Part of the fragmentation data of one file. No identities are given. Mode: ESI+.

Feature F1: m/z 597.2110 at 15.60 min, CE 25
<productMz>597.211</productMz>
<abundance>100</abundance>

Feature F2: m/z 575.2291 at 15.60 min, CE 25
<productMz>103.039 147.065 277.086 517.223 575.229</productMz>
<abundance>6 1 1 2 100</abundance>

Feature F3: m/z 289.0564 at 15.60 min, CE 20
<productMz>90.977 171.138 189.091 220.935 237.909 245.066 263.077 271.171 271.206 289.056</productMz>
<abundance>2 2 1 1 1 2 1 1 1 100</abundance>

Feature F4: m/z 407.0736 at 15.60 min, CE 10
<productMz>231.099 296.074 327.116 376.031 407.073</productMz>
<abundance>2 1 3 21 100</abundance>

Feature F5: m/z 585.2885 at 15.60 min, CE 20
<productMz>585.288</productMz>
<abundance>100</abundance>

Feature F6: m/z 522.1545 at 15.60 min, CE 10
<productMz>346.122 379.103 522.154</productMz>
<abundance>2 1 100</abundance>

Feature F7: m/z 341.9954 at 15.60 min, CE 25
<productMz>121.101 148.075 221.012 234.021 239.023 240.026 257.033 300.969 318.979 336.990</productMz>
<abundance>8 7 17 8 100 7 47 8 56 14</abundance>

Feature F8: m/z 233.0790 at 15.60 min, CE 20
<productMz>119.002 145.017 163.028 181.039 189.044 207.054 209.982 215.089 227.993 233.081</productMz>
<abundance>22 21 100 14 64 72 82 18 16 44</abundance>

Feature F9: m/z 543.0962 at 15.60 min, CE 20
<productMz>170.060 227.082 299.060 317.023 424.075 455.117 463.245 468.065</productMz>
<abundance>100 26 4 3 14 44 6 19</abundance>

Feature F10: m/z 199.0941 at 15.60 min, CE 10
<productMz>96.961 114.971 135.945 158.961 171.088 175.992 176.972 177.007 181.072 199.094</productMz>
<abundance>5 9 1 43 2 2 5 2 2 100</abundance>

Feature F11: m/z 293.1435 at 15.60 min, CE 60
<productMz>56.965 100.991 119.002 137.012 139.052 163.028 181.038 189.044 207.054 233.070</productMz>
<abundance>37 18 51 24 20 100 28 25 63 25</abundance>

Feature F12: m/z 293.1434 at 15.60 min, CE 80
<productMz>56.965 91.054 100.991 105.070 119.002 137.012 143.002 145.017 161.012 163.028</productMz>
<abundance>100 5 17 5 40 10 4 6 4 21</abundance>

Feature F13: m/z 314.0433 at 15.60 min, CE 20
<productMz>139.988 206.011 229.027 230.025 250.038 264.150 273.032 283.176 291.066 308.901</productMz>
<abundance>6 79 100 5 7 6 3 6 5 11</abundance>

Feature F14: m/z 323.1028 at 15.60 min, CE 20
<productMz>215.015 233.070 277.096 282.005 300.016 301.050 319.060</productMz>
<abundance>4 7 100 3 3 3 3</abundance>

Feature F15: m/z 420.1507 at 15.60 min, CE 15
<productMz>71.086 85.101 149.023 185.044 227.092 244.096</productMz>
<abundance>4 3 4 23 100 7</abundance>

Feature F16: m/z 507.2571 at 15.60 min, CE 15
<productMz>313.142 331.118 507.256</productMz>
<abundance>1 1 100</abundance>

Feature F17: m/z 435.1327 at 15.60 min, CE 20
<productMz>211.063 232.012 237.042 255.053 259.093 273.064 277.037 295.048 319.048 435.132</productMz>
<abundance>6 6 15 100 10 39 34 12 8 78</abundance>

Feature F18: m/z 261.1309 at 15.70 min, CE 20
<productMz>261.131</productMz>
<abundance>100</abundance>

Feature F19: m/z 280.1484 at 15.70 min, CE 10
<productMz>149.024 150.027 154.123 238.899 239.059 239.906 256.909 257.069 274.920 280.148</productMz>
<abundance>1 1 1 1 1 1 6 2 1 100</abundance>

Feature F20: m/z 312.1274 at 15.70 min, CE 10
<productMz>58.065 164.038 178.225 187.112 204.011 230.890 248.901 288.928 289.057 312.127</productMz>
<abundance>4 5 7 7 3 4 8 6 3 100</abundance>

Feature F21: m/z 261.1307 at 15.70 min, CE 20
<productMz>261.131</productMz>
<abundance>100</abundance>

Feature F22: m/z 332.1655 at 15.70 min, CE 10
<productMz>331.230 332.166</productMz>
<abundance>1 100</abundance>

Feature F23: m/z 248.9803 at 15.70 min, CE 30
<productMz>56.964 85.027 169.023 183.966 184.004 185.928 201.977 203.938 208.943 226.954</productMz>
<abundance>11 12 100 16 29 9 14 40 17 40</abundance>

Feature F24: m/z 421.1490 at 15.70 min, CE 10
<productMz>51.912 170.060 174.182 245.076 245.129 246.232 290.114 305.049 341.062 421.148</productMz>
<abundance>2 5 2 10 14 2 4 3 3 100</abundance>

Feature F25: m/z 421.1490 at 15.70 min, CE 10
<productMz>170.060 219.192 245.076 249.022 254.952 279.036 305.051 325.695 333.044 421.148</productMz>
<abundance>6 5 15 4 5 4 6 4 5 100</abundance>

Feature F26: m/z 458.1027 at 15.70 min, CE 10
<productMz>155.809 170.060 247.133 265.143 276.059 283.039 301.048 319.060 433.957 458.102</productMz>
<abundance>2 2 2 6 2 2 3 2 2 100</abundance>

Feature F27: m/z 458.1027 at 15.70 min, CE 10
<productMz>170.060 213.855 246.144 301.048 311.225 319.059 344.862 377.262 417.064 458.102</productMz>
<abundance>3 3 6 4 2 3 2 2 3 100</abundance>

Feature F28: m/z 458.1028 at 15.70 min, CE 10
<productMz>68.983 149.052 162.822 170.060 185.088 265.143 319.060 436.686 441.235 458.104</productMz>
<abundance>2 3 3 6 3 3 3 3 3 100</abundance>

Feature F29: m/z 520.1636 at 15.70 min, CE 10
<productMz>89.059 133.085 154.068 178.229 410.144 411.148 440.106 503.305 520.163</productMz>
<abundance>7 8 76 19 100 19 2 71 80</abundance>

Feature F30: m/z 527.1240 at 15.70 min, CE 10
<productMz>76.944 177.923 275.129 351.109 413.078 428.205 428.440 525.252 525.321 527.123</productMz>
<abundance>2 2 2 3 3 3 2 2 2 100</abundance>

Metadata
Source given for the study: Homo sapiens
Title: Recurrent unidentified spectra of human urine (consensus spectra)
